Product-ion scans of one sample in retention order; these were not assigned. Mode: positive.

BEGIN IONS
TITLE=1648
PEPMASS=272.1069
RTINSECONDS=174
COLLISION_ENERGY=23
61.011 7
82.916 6
252.730 9
272.107 100
END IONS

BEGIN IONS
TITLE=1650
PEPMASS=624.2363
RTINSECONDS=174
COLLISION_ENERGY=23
67.961 50
75.875 46
87.044 72
225.044 58
239.095 100
251.303 47
291.151 45
295.103 63
305.205 48
311.339 44
344.394 46
364.044 48
389.742 49
END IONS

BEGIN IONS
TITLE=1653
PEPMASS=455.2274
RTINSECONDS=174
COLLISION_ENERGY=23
69.941 85
141.993 100
160.971 94
188.897 97
341.243 91
END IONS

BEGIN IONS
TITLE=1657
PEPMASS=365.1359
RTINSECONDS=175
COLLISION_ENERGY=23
58.084 2
72.014 2
81.985 2
82.940 2
83.081 2
93.954 2
165.803 2
170.201 2
238.889 3
332.958 8
336.082 2
365.136 100
END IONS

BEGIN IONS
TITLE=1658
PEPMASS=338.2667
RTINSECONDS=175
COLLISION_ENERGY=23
58.060 3
166.934 3
338.267 100
END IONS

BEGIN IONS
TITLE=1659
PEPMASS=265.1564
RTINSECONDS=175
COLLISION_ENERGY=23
55.960 92
114.014 95
159.837 88
177.808 91
198.133 100
END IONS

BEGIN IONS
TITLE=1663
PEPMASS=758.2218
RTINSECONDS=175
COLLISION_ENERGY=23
80.948 14
149.045 8
221.084 19
225.043 10
239.095 19
281.051 28
295.104 8
299.062 100
341.019 13
355.070 40
359.029 28
415.038 35
429.089 55
503.107 50
END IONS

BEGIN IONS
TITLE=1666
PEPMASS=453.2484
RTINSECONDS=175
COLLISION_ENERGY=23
54.914 65
248.302 71
275.780 70
357.203 66
379.175 100
END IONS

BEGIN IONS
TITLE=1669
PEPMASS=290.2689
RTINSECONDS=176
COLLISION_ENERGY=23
219.761 2
276.986 14
290.269 100
END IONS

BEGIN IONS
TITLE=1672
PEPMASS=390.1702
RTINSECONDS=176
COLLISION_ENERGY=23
111.950 37
116.141 43
124.081 37
268.097 49
306.018 100
319.364 33
END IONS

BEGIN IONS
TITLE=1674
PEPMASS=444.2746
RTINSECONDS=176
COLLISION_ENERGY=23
80.948 100
82.092 75
93.916 79
124.894 86
133.890 77
195.092 74
209.237 79
212.069 83
266.898 85
284.899 86
344.655 76
366.360 78
380.341 89
410.458 73
END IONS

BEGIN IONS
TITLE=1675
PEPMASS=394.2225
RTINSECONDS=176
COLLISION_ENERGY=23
62.049 83
191.908 80
309.300 100
END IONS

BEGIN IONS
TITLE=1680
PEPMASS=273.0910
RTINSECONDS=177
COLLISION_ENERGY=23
195.178 1
273.091 100
END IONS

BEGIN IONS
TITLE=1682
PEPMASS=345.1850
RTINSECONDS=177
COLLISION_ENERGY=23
203.085 100
214.918 18
232.928 27
271.963 14
END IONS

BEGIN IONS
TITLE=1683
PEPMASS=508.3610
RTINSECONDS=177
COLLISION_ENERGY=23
89.939 5
96.021 5
123.150 6
137.137 5
149.132 5
203.071 6
298.190 5
397.424 5
448.117 8
489.842 7
503.440 5
508.361 100
END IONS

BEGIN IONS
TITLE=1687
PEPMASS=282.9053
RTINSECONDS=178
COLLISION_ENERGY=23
87.047 90
126.068 91
143.105 93
201.997 100
256.035 94
271.042 93
END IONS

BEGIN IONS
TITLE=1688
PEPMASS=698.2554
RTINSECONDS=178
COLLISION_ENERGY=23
80.948 42
145.182 27
167.033 26
239.095 40
249.959 32
295.103 100
323.984 28
369.121 44
483.068 30
689.592 31
END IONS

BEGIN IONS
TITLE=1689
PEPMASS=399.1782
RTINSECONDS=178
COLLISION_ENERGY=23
178.940 3
219.026 3
226.175 3
399.177 100
END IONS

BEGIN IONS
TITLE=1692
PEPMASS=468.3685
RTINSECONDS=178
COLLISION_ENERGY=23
76.891 9
171.065 12
184.074 87
194.160 9
245.227 38
263.237 77
280.263 100
298.275 23
468.368 88
END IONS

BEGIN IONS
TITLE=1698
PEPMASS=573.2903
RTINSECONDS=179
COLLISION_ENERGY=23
69.197 76
86.043 78
91.494 90
103.480 88
112.211 80
138.398 100
179.439 78
207.465 78
353.481 100
END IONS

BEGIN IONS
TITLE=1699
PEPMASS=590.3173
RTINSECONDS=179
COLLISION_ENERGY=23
167.208 84
195.812 85
200.786 91
245.976 85
354.254 100
527.393 86
553.691 89
END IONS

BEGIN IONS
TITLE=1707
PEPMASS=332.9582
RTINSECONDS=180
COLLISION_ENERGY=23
88.968 19
128.921 17
137.173 18
167.211 23
196.239 24
202.066 26
291.001 25
332.958 100
END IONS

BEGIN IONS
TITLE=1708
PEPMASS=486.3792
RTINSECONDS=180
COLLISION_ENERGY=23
64.068 96
158.162 85
294.843 89
321.701 100
360.785 96
459.534 97
END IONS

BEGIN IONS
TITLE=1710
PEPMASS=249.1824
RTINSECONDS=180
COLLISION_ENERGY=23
193.122 1
249.183 100
END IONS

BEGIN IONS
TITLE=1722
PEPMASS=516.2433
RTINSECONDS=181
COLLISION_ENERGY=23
74.526 2
116.642 2
162.484 2
223.996 2
265.480 2
473.569 3
516.243 100
END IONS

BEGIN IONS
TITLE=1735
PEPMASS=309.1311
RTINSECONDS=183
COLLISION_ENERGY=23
102.914 6
180.864 6
210.910 6
231.117 8
250.796 6
292.227 35
296.322 6
296.864 6
309.131 100
END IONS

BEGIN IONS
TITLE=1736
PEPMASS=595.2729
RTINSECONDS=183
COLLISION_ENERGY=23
169.883 4
521.203 8
563.631 4
595.272 100
END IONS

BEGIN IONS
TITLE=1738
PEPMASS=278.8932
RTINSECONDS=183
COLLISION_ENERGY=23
67.047 43
71.086 40
80.948 100
81.070 55
83.926 44
87.058 45
133.030 42
169.078 40
223.760 47
238.217 46
261.223 50
END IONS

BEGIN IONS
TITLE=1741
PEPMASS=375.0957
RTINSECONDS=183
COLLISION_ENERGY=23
105.145 10
126.115 11
138.000 9
249.959 9
276.986 25
291.002 100
309.012 13
330.062 9
END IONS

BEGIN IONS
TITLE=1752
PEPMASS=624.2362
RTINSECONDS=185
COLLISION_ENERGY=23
82.945 87
87.044 85
232.886 71
260.980 76
295.102 100
369.123 92
468.712 74
END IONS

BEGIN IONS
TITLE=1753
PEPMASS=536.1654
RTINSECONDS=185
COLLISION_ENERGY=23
73.014 27
80.948 26
86.936 24
92.125 27
92.990 26
171.890 31
222.203 25
244.854 23
281.051 31
299.062 100
415.036 54
END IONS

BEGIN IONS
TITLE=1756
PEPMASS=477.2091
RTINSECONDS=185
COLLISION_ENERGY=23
76.071 9
169.019 7
239.030 8
280.826 7
284.936 7
477.211 100
END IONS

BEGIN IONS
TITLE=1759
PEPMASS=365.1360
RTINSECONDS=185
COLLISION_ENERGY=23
82.897 3
204.837 3
332.957 7
338.109 3
365.135 100
END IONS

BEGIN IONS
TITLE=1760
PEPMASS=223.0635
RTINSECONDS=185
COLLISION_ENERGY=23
56.893 6
65.070 7
135.117 7
149.161 7
223.064 100
END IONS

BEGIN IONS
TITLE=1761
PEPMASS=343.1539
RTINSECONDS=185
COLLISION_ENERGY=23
61.044 100
131.087 98
END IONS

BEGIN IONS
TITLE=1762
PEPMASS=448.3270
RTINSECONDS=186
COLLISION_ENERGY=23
51.241 86
54.564 79
97.003 92
344.247 95
440.339 100
END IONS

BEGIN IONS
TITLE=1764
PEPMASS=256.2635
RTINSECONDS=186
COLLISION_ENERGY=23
256.263 100
END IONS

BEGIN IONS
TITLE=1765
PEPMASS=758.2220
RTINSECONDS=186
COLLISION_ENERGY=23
80.948 14
149.045 17
221.085 18
225.043 12
239.095 18
281.051 35
299.062 100
341.019 13
355.070 47
359.028 33
415.037 44
429.089 58
503.107 57
758.225 11
END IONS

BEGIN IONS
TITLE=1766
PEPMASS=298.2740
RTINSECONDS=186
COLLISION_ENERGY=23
162.129 35
298.274 100
END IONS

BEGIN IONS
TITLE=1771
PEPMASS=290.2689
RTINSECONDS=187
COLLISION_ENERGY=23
95.899 3
116.006 3
202.066 6
237.257 3
276.986 19
290.269 100
END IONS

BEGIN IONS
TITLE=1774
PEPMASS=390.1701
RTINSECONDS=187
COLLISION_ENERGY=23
121.832 56
162.962 52
198.974 55
214.269 53
245.220 66
268.097 100
306.017 78
327.401 54
END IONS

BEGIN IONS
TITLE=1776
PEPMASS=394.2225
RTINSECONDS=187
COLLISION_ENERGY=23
161.937 85
183.234 93
369.261 100
END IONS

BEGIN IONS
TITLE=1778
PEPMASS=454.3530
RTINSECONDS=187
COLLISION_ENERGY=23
60.014 44
127.157 44
153.114 51
229.203 50
263.237 49
280.263 92
332.193 46
407.090 51
425.957 55
454.353 100
END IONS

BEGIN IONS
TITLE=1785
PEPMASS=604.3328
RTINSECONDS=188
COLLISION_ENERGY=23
63.883 81
173.101 85
201.071 100
316.390 90
387.972 100
446.156 100
END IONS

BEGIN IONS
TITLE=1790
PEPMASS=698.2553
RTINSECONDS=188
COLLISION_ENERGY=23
80.948 100
111.844 33
125.134 36
221.084 43
239.095 62
269.971 31
295.104 79
299.062 48
369.122 96
483.452 37
526.268 42
END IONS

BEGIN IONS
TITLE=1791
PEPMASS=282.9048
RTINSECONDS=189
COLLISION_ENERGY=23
100.926 41
201.984 42
247.243 55
265.252 100
END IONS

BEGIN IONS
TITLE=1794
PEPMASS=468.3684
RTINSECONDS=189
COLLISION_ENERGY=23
145.077 9
184.073 100
245.226 37
263.237 64
280.264 63
298.274 33
373.400 9
409.005 9
468.368 81
END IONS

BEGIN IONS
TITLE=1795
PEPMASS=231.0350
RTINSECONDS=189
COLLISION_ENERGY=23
151.955 16
180.029 14
195.770 15
217.019 87
231.035 100
END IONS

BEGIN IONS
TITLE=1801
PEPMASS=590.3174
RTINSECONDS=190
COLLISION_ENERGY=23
71.911 96
100.070 95
194.149 93
272.965 93
451.690 100
583.201 94
586.215 91
END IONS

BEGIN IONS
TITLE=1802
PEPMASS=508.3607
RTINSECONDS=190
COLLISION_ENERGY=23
59.959 4
72.944 4
77.060 4
103.058 4
123.998 5
136.158 4
140.055 4
287.906 4
411.229 4
508.361 100
END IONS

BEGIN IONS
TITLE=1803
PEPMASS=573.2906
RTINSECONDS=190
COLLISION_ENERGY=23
78.051 89
160.811 87
356.300 100
END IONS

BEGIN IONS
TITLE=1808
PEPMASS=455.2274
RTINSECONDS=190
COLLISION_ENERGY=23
56.642 80
87.531 90
100.377 89
127.222 100
256.002 85
279.973 100
END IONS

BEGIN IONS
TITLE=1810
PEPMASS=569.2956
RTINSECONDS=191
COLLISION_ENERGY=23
61.012 85
96.995 84
235.743 99
258.850 100
327.778 94
417.683 88
451.676 90
486.022 85
565.672 88
END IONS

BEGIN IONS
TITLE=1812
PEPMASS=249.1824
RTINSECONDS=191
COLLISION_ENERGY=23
55.018 1
249.183 100
END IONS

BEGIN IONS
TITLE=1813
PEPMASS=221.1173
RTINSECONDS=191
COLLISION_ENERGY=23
90.977 14
221.117 100
END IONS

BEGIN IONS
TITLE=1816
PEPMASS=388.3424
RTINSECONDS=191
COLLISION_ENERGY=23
58.009 10
74.995 12
78.039 10
162.147 11
231.831 10
265.253 15
305.017 34
327.289 34
388.342 100
END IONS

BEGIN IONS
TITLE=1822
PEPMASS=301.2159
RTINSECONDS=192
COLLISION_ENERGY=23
68.968 5
185.993 6
187.112 7
202.065 9
301.216 100
END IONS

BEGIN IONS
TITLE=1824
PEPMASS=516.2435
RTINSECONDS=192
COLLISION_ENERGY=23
112.090 3
133.993 3
251.964 3
296.862 3
332.004 3
422.784 3
516.243 100
END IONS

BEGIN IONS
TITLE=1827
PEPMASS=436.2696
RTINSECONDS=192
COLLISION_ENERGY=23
71.906 100
80.976 80
142.914 79
178.982 93
242.123 98
END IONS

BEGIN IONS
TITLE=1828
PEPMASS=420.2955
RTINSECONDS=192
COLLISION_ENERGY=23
73.011 90
85.986 100
101.989 86
162.134 84
END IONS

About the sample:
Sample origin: Homo sapiens
Instrument: Thermo Orbitrap Exploris 240
Treatment: HCMV infection (TB40/E-GFP)
Strain: HFF-hTERT fibroblasts
Time: 72 hours post infection
Material: cultured fibroblast cells
Data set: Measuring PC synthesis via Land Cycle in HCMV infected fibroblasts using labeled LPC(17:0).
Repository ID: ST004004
